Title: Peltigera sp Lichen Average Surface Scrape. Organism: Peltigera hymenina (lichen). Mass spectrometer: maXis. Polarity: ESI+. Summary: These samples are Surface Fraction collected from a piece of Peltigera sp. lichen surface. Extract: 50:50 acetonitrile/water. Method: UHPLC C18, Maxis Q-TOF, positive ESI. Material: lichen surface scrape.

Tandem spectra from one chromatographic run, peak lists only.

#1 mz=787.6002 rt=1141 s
151.001; 5% | 158.967; 5% | 174.091; 5% | 184.076; 7% | 185.074; 4% | 198.853; 4% | 217.102; 10% | 278.917; 5% | 300.693; 6% | 301.210; 100% | 302.215; 30% | 303.213; 7% | 495.352; 5% | 515.884; 4% | 784.539; 6% | 784.601; 6% | 784.701; 5% | 785.622; 7%

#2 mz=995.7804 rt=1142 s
177.162; 16% | 219.207; 9% | 226.946; 12% | 231.204; 10% | 301.204; 12% | 409.383; 18% | 437.181; 11% | 449.372; 71% | 450.381; 28% | 467.379; 15% | 468.395; 12% | 505.168; 19% | 509.393; 100% | 510.398; 27% | 511.391; 13% | 527.408; 50% | 528.409; 27% | 529.411; 10%

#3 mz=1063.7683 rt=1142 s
90.976; 6% | 189.165; 4% | 200.950; 4% | 277.122; 4% | 301.203; 9% | 302.217; 4% | 368.707; 4% | 404.346; 4% | 437.175; 5% | 505.190; 5% | 507.138; 4% | 573.148; 5% | 577.382; 100% | 578.383; 31% | 578.449; 8% | 579.388; 8% | 621.391; 4% | 653.178; 4%

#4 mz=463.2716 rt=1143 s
171.119; 55% | 175.154; 63% | 203.067; 61% | 226.945; 55% | 259.914; 58% | 297.775; 67% | 327.241; 69% | 340.797; 56% | 355.213; 85% | 356.235; 87% | 362.312; 54% | 381.957; 51% | 392.895; 60% | 393.210; 100% | 394.196; 70% | 400.403; 52% | 403.251; 61% | 442.378; 64%

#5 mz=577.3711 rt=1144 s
95.082; 39% | 136.110; 38% | 173.077; 48% | 203.054; 100% | 318.277; 38% | 377.401; 38% | 400.149; 35% | 409.246; 37% | 439.154; 36% | 449.373; 40% | 506.290; 38% | 507.401; 35% | 525.922; 40% | 535.238; 36% | 540.384; 41% | 558.424; 43% | 567.828; 36% | 575.396; 49%

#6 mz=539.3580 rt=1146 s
206.047; 17% | 217.109; 16% | 226.948; 20% | 235.171; 20% | 282.279; 20% | 435.034; 18% | 441.299; 24% | 479.349; 100% | 480.348; 25% | 481.357; 17% | 512.961; 19% | 517.909; 17% | 521.350; 22% | 522.376; 22% | 523.368; 18% | 535.518; 17% | 537.353; 27% | 537.597; 20%

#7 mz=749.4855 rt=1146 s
111.879; 31% | 177.157; 33% | 217.107; 51% | 239.839; 37% | 261.927; 41% | 265.961; 100% | 321.174; 43% | 593.053; 34% | 595.377; 32% | 601.155; 37% | 709.385; 93% | 712.442; 33% | 745.507; 37% | 746.475; 32% | 746.584; 42% | 746.646; 73% | 746.978; 37% | 747.544; 32%

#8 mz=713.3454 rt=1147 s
158.963; 17% | 217.109; 5% | 226.023; 5% | 226.951; 100% | 227.951; 8% | 230.896; 5% | 262.245; 8% | 282.112; 5% | 292.210; 5% | 532.458; 5% | 540.680; 5% | 611.457; 5% | 664.457; 5% | 710.481; 9% | 710.569; 9% | 711.468; 5% | 711.536; 6% | 711.594; 10%

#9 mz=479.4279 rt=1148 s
125.103; 38% | 164.805; 19% | 217.107; 22% | 225.141; 36% | 282.898; 22% | 296.187; 17% | 315.168; 18% | 321.242; 22% | 377.304; 28% | 421.360; 26% | 436.364; 18% | 441.295; 37% | 453.097; 20% | 458.754; 18% | 461.433; 100% | 462.437; 69% | 464.422; 21% | 477.363; 28%

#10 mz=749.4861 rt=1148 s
47.006; 33% | 151.149; 35% | 158.968; 28% | 236.146; 30% | 265.961; 100% | 266.119; 27% | 326.205; 29% | 428.211; 28% | 450.339; 27% | 460.392; 26% | 481.372; 34% | 488.389; 39% | 501.348; 34% | 506.097; 26% | 534.013; 32% | 659.576; 26% | 709.387; 28% | 746.489; 34%

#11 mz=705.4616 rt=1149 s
138.990; 70% | 217.099; 73% | 218.110; 68% | 219.060; 87% | 221.927; 72% | 267.119; 85% | 360.288; 73% | 391.307; 85% | 397.231; 82% | 408.987; 78% | 430.912; 77% | 507.319; 97% | 547.508; 82% | 635.148; 70% | 678.380; 70% | 701.582; 85% | 701.634; 100% | 702.700; 75%

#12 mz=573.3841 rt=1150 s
109.074; 56% | 149.134; 82% | 237.165; 55% | 249.216; 58% | 262.140; 66% | 275.066; 68% | 384.400; 62% | 414.330; 55% | 457.203; 58% | 458.412; 58% | 461.327; 55% | 505.385; 59% | 507.396; 66% | 511.400; 62% | 528.416; 58% | 569.430; 63% | 570.452; 58% | 571.466; 100%

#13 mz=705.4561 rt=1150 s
214.161; 61% | 216.917; 61% | 217.092; 91% | 218.102; 73% | 221.108; 100% | 226.977; 59% | 261.139; 59% | 305.141; 58% | 389.276; 66% | 430.913; 62% | 500.406; 57% | 559.404; 57% | 635.421; 87% | 635.461; 64% | 701.559; 58% | 703.445; 62% | 703.532; 76% | 703.592; 66%

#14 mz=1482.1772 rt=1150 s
437.167; 9% | 439.017; 9% | 440.144; 10% | 449.372; 16% | 507.138; 12% | 509.394; 100% | 510.394; 48% | 511.394; 10% | 527.407; 62% | 528.408; 25% | 577.374; 14% | 583.866; 11% | 594.339; 9% | 747.344; 8% | 995.797; 44% | 996.805; 34% | 997.798; 12% | 998.826; 8%

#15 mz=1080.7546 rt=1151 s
103.947; 8% | 106.955; 9% | 107.968; 26% | 226.949; 12% | 313.281; 8% | 363.911; 9% | 455.279; 8% | 505.338; 8% | 506.766; 10% | 531.924; 8% | 577.387; 8% | 593.374; 22% | 594.374; 100% | 595.374; 64% | 599.164; 13% | 864.516; 8% | 1078.240; 8% | 1079.249; 13%

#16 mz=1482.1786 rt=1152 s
294.934; 8% | 327.216; 8% | 432.935; 10% | 509.395; 100% | 510.400; 23% | 511.402; 9% | 527.408; 61% | 528.410; 21% | 577.380; 11% | 578.386; 11% | 718.927; 9% | 744.868; 9% | 995.813; 41% | 995.902; 9% | 996.806; 33% | 997.437; 9% | 997.808; 21% | 1025.446; 8%

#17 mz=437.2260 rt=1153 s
102.037; 85% | 161.123; 65% | 200.058; 83% | 279.188; 60% | 315.185; 70% | 317.326; 70% | 321.324; 73% | 331.174; 70% | 357.351; 85% | 371.160; 68% | 377.367; 67% | 383.309; 73% | 415.892; 90% | 419.382; 88% | 422.375; 75% | 435.237; 65% | 435.333; 100% | 435.453; 70%

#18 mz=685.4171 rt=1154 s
129.883; 57% | 174.084; 53% | 175.020; 55% | 184.106; 64% | 197.974; 100% | 198.098; 50% | 217.118; 62% | 218.108; 63% | 226.958; 50% | 338.081; 85% | 366.329; 51% | 421.328; 51% | 554.391; 63% | 597.536; 55% | 617.433; 78% | 617.511; 55% | 682.530; 51% | 683.426; 67%

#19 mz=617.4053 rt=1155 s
127.116; 34% | 129.986; 55% | 132.873; 24% | 164.107; 24% | 173.078; 100% | 192.887; 26% | 210.917; 29% | 217.100; 58% | 218.100; 26% | 257.033; 24% | 262.232; 26% | 294.215; 27% | 316.293; 25% | 465.335; 53% | 565.426; 28% | 590.467; 25% | 613.879; 25% | 614.074; 27%

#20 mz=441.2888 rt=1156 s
95.113; 34% | 148.129; 32% | 179.135; 31% | 185.064; 37% | 185.095; 35% | 213.888; 30% | 333.815; 34% | 359.362; 38% | 379.909; 35% | 383.342; 34% | 402.683; 36% | 421.352; 31% | 421.383; 34% | 422.364; 31% | 438.244; 100% | 438.451; 34% | 439.233; 52% | 439.300; 35%

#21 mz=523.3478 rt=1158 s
149.129; 63% | 173.069; 65% | 184.979; 57% | 261.127; 81% | 304.985; 75% | 305.149; 68% | 319.983; 62% | 345.254; 59% | 455.769; 63% | 463.274; 63% | 465.383; 87% | 488.327; 62% | 503.475; 81% | 509.410; 74% | 518.887; 71% | 520.421; 69% | 521.345; 100% | 521.448; 91%

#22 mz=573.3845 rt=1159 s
130.160; 44% | 301.274; 40% | 332.936; 44% | 387.250; 53% | 416.809; 55% | 423.278; 36% | 487.408; 36% | 489.334; 37% | 495.504; 37% | 503.819; 40% | 507.397; 100% | 525.131; 39% | 539.906; 38% | 545.498; 43% | 545.712; 46% | 565.400; 37% | 569.848; 71% | 571.374; 38%

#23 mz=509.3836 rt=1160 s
62.929; 10% | 109.101; 11% | 137.150; 9% | 150.096; 12% | 151.112; 8% | 173.132; 8% | 187.154; 9% | 193.005; 8% | 302.202; 8% | 363.899; 9% | 381.309; 10% | 441.301; 31% | 442.307; 9% | 465.337; 100% | 466.340; 82% | 467.343; 18% | 505.887; 9% | 507.385; 88%

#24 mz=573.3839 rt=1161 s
90.978; 70% | 107.090; 95% | 129.990; 75% | 217.106; 70% | 233.916; 80% | 236.979; 75% | 317.160; 80% | 361.019; 74% | 367.076; 75% | 465.205; 80% | 493.032; 75% | 501.242; 75% | 540.347; 79% | 570.356; 92% | 570.440; 89% | 570.539; 72% | 571.062; 100% | 571.224; 77%

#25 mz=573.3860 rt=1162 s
66.893; 61% | 90.976; 52% | 130.166; 61% | 155.809; 62% | 229.139; 63% | 265.100; 60% | 283.337; 57% | 398.366; 55% | 440.087; 55% | 465.337; 88% | 486.459; 57% | 510.192; 54% | 524.725; 52% | 530.362; 55% | 531.371; 54% | 570.381; 95% | 571.146; 100% | 571.411; 66%

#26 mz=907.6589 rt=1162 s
151.114; 11% | 158.963; 14% | 226.948; 61% | 295.355; 11% | 362.343; 12% | 395.665; 12% | 423.282; 11% | 430.915; 15% | 461.361; 12% | 465.334; 100% | 466.341; 37% | 467.347; 12% | 498.890; 12% | 634.869; 14% | 714.466; 11% | 770.857; 18% | 772.876; 12% | 905.801; 18%

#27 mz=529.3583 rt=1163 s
115.068; 59% | 226.949; 83% | 239.091; 63% | 251.190; 66% | 268.262; 63% | 281.066; 58% | 295.139; 80% | 319.176; 55% | 333.197; 61% | 362.926; 91% | 369.133; 81% | 465.336; 100% | 484.867; 74% | 509.424; 58% | 510.390; 60% | 513.773; 59% | 525.802; 63% | 525.834; 69%

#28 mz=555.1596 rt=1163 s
129.987; 31% | 144.997; 37% | 145.095; 33% | 212.009; 37% | 227.019; 34% | 266.971; 33% | 371.113; 48% | 423.056; 33% | 423.236; 33% | 437.296; 46% | 457.486; 34% | 488.844; 34% | 494.338; 33% | 497.327; 100% | 498.330; 34% | 547.311; 41% | 552.393; 41% | 553.369; 66%

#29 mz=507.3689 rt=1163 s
137.121; 7% | 138.957; 7% | 171.113; 9% | 217.196; 7% | 271.180; 8% | 280.985; 7% | 340.344; 7% | 371.161; 13% | 405.315; 7% | 407.360; 9% | 437.233; 13% | 441.292; 13% | 460.843; 8% | 465.331; 100% | 466.338; 37% | 467.338; 19% | 474.292; 8% | 488.408; 7%

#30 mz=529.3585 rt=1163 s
109.076; 55% | 136.111; 57% | 150.005; 54% | 158.968; 44% | 175.038; 43% | 215.182; 45% | 223.209; 44% | 264.225; 55% | 347.175; 56% | 371.277; 49% | 393.194; 51% | 465.348; 48% | 483.365; 100% | 484.401; 43% | 490.390; 45% | 521.042; 48% | 526.291; 52% | 526.380; 43%
